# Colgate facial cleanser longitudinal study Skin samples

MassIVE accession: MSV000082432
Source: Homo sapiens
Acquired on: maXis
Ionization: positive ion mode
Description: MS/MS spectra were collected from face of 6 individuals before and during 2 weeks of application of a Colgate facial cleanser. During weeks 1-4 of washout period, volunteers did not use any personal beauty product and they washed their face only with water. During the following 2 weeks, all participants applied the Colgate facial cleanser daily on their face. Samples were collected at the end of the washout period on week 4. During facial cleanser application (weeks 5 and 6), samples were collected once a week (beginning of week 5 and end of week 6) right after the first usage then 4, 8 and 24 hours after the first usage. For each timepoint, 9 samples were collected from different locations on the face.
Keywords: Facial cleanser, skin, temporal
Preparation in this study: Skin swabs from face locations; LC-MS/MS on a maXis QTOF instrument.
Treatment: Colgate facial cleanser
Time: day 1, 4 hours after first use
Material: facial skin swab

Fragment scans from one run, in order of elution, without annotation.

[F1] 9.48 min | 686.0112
#Ion m/z,Intensity
81.0324,8
87.0435,4
101.0965,16
115.1119,63
117.0918,41
173.1529,100
174.1571,19
175.1333,26
175.1601,4
176.1358,6
214.1545,4
231.1953,28
232.1997,6
233.1736,42
234.1790,5
243.1803,4
249.2072,5
272.1909,4
273.2005,4
289.2380,10
291.2141,7
301.2162,4
307.2480,8
347.2771,6
349.2626,8
405.3212,4
407.2982,5
465.3425,4

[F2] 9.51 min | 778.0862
#Ion m/z,Intensity
133.0901,3
158.1225,6
175.1323,14
233.1782,5
241.9475,6
253.2164,4
254.2226,4
269.2458,8
277.1812,5
295.2369,4
309.2818,3
310.2834,5
317.9366,5
337.9417,7
347.9854,4
429.9468,5
449.9610,11
469.9639,4
541.9655,10
561.9731,9
565.9423,3
676.9737,4
693.9913,100
694.9902,7
736.0415,53
737.0385,14
757.5455,3
778.0863,56

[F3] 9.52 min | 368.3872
#Ion m/z,Intensity
106.0700,14
113.0591,15
152.9976,12
158.1497,9
187.1866,11
203.1783,13
242.2387,8
273.2512,14
309.1894,10
313.2934,8
349.2752,8
351.2073,12
364.8985,13
368.3884,100

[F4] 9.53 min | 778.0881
#Ion m/z,Intensity
117.0929,4
157.1291,4
226.9108,4
228.9094,4
233.1677,4
235.1580,4
245.9362,4
253.2153,10
269.2471,5
281.2484,4
297.2800,5
337.9445,5
357.9482,4
388.0031,4
409.9530,6
429.9529,5
439.9991,3
449.9592,7
450.9612,4
541.9655,6
561.9745,9
579.9856,5
693.9896,100
694.9977,13
736.0378,37
737.0330,5
775.6219,4
778.0867,44

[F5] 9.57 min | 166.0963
#Ion m/z,Intensity
106.0902,100
125.0784,30

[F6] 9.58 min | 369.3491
#Ion m/z,Intensity
93.0734,39
95.0829,42
97.0608,41
97.1030,60
108.0894,79
110.1018,46
111.1147,41
117.0489,40
119.0786,40
121.0972,51
123.1168,82
147.1143,72
149.1329,69
161.1399,100
172.0750,44
175.1429,40
189.1717,38
191.1138,35
191.1716,35
203.1916,43
209.2326,42
216.1768,39
219.2162,47
247.2458,49
259.2069,33
326.1514,41
335.2379,39
355.0724,59

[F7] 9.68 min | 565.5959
#Ion m/z,Intensity
97.0872,14
137.1372,14
140.1306,23
150.1544,18
160.0973,16
175.1251,20
176.1162,16
209.2153,19
213.1704,17
227.2296,12
231.1707,19
233.1685,15
251.2549,15
281.2833,24
282.2700,74
282.2913,73
283.2870,24
283.3091,27
284.2025,12
299.2674,26
299.3064,34
309.3449,17
310.3090,100
311.3090,64
327.3671,23
328.2842,18
385.2050,12
563.3668,28

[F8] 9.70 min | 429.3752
#Ion m/z,Intensity
122.0535,18
135.0817,19
142.1317,20
149.0587,13
156.1128,16
159.0726,17
163.1074,22
165.0814,47
165.0950,55
176.1165,15
177.0876,27
177.1594,10
178.0966,12
191.0935,9
199.1374,16
205.0968,13
233.1841,14
261.2058,15
275.2108,19
276.2396,15
289.2011,10
291.2062,13
337.2864,14
409.3896,19
411.4519,12
427.3119,20
427.4200,14
429.3814,100

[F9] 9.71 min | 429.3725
#Ion m/z,Intensity
97.1089,7
109.0929,8
125.1312,7
149.0865,9
163.1113,7
164.0848,9
164.1054,6
165.0892,56
166.0874,8
175.1371,8
177.0859,6
187.1307,7
189.1090,7
191.0959,9
197.1025,6
201.1227,8
219.1491,17
229.1621,9
247.1534,11
248.2056,7
261.1808,9
261.2630,8
331.3288,7
333.1060,8
356.3858,6
374.3227,6
427.2947,19
429.3668,100

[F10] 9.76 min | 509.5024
#Ion m/z,Intensity
99.1269,12
133.0937,20
226.2257,11
243.2493,17
244.2470,13
253.2486,11
254.2468,59
254.2695,43
255.2533,22
255.2710,17
261.2191,11
271.1832,13
271.2604,33
272.2901,11
273.2695,14
280.2397,16
281.2819,35
282.2751,98
283.2649,19
299.2956,31
301.3146,13
310.3106,24
311.2911,13
327.3387,17
421.3771,11
491.4892,11
493.4198,15
509.4990,100

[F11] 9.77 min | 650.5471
#Ion m/z,Intensity
135.1255,63
198.1481,70
217.1828,56
224.2408,55
227.2155,39
241.1973,37
250.2633,77
252.2519,37
253.2257,46
264.2696,100
265.2735,73
266.2273,38
282.2672,54
311.2936,40
313.2087,46
316.3141,38
334.2718,65
335.3034,37
337.1275,36
338.2420,45
402.3284,89
626.0275,53
630.6187,56
631.6113,37
632.5779,43
633.6176,44
633.6539,59
647.5818,51

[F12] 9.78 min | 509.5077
#Ion m/z,Intensity
96.0421,13
109.1076,11
113.0574,15
157.1141,13
173.0106,10
177.1646,12
197.1672,12
225.2407,13
227.2135,11
231.0312,9
237.2341,10
240.2287,11
243.2430,15
244.2279,18
253.2706,38
254.2550,76
255.2218,11
263.2408,18
268.2626,18
271.2744,16
272.2817,24
281.2993,14
282.2814,79
299.3155,20
300.2936,19
310.3376,10
491.4646,10
509.5130,100

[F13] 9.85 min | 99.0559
#Ion m/z,Intensity
98.9836,19
99.0577,100
99.1432,6

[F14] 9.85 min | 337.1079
#Ion m/z,Intensity
107.0823,15
117.1098,16
121.1180,7
123.0801,15
123.1264,21
135.0790,16
141.1832,19
152.0747,11
173.1090,23
193.1222,13
217.1328,6
281.2467,13
291.1555,6
291.2354,16
303.1856,9
303.3068,15
321.3398,9
322.2906,14
335.3116,11
337.1114,100

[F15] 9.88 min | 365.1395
#Ion m/z,Intensity
87.0554,100
163.0637,40
177.0968,48
194.0217,57
199.1134,46
199.1382,39
229.2363,19
231.0189,18
231.1687,46
245.1598,48
300.9732,68
306.2295,47
325.2159,54
360.0386,19
363.1304,66
363.1849,76
363.2386,51
363.2751,43
363.3595,74

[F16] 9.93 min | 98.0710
#Ion m/z,Intensity
97.0541,13
97.0782,69
98.0729,100

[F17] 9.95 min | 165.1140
#Ion m/z,Intensity
107.0628,19
107.0870,13
115.9673,18
124.0867,13
137.9605,11
139.9864,14
144.0004,17
148.0876,22
149.1006,22
161.9757,19
165.1151,100

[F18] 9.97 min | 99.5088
#Ion m/z,Intensity
76.9258,9
78.9951,38
88.0038,100
89.0024,34
90.9473,22
90.9654,47
92.9446,21
96.0064,14
97.0087,70

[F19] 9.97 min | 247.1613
#Ion m/z,Intensity
113.9762,8
120.9829,6
124.0825,100
125.0840,7
151.9714,4
189.1195,5
190.0775,5
190.8872,5
197.1772,5
206.1231,9
207.1169,7
207.1272,9
219.8990,4
222.9103,6
227.9200,5
242.0466,4

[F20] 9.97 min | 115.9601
#Ion m/z,Intensity
95.9443,100
107.0643,71

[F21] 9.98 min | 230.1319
#Ion m/z,Intensity
139.9997,7
164.9518,11
187.9648,7
187.9873,11
188.9763,13
189.1228,14
190.1265,9
196.9687,10
221.0600,11
230.1353,100

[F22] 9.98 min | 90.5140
#Ion m/z,Intensity
79.0217,20
87.0077,100
87.1087,8
88.0116,24
89.0055,20

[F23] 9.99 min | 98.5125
#Ion m/z,Intensity
77.9927,11
87.0024,100
87.9932,14
89.9635,7
90.9402,22
92.9481,7
96.0110,37
96.9529,3
97.0106,10
